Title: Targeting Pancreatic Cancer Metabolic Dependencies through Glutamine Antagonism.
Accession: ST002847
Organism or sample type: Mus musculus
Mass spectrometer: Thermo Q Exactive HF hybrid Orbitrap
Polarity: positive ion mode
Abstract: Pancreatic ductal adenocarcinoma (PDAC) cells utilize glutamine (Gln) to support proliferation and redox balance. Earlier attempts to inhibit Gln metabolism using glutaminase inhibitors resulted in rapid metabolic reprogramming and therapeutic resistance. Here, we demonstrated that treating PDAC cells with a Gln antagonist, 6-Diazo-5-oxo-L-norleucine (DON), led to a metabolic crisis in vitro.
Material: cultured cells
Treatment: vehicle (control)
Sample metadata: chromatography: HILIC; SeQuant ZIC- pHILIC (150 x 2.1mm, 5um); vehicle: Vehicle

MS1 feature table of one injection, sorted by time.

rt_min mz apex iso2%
26.34 266.865 1.7e5 -
26.36 306.857 8.0e4 -
26.38 105.954 3.6e4 -
26.40 121.952 3.3e4 -
26.43 372.829 3.6e4 -
26.45 184.920 8.4e4 -
26.50 250.891 1.4e5 -
26.50 212.039 5.4e4 -
26.50 212.149 4.1e4 -
26.50 356.855 3.6e4 -
26.54 290.883 7.6e4 -
26.54 212.034 4.1e4 -
26.54 121.950 3.2e4 -
26.57 180.904 4.9e4 -
26.59 212.040 4.8e4 -
26.64 212.149 4.4e4 -
26.71 121.949 3.2e4 -
26.75 121.966 1.1e5 -
26.75 103.956 7.7e4 -
26.75 212.149 4.8e4 -
26.82 274.910 1.0e5 -
26.85 226.904 4.4e4 -
26.96 212.151 5.7e4 -
26.99 340.881 3.7e4 -
27.10 121.952 3.1e4 -
27.24 121.951 3.2e4 -
27.40 121.966 9.8e4 -
27.51 121.966 1.1e5 -
27.51 212.040 5.0e4 -
27.58 121.951 3.4e4 -
27.61 212.149 4.4e4 -
27.70 121.966 1.0e5 -
27.70 212.152 6.3e4 -
27.91 121.966 1.2e5 -
27.93 121.951 3.3e4 -
27.98 103.956 6.8e4 -
28.07 212.040 4.6e4 -
28.14 121.954 3.1e4 -
28.26 121.966 1.0e5 -
28.35 121.966 1.0e5 -
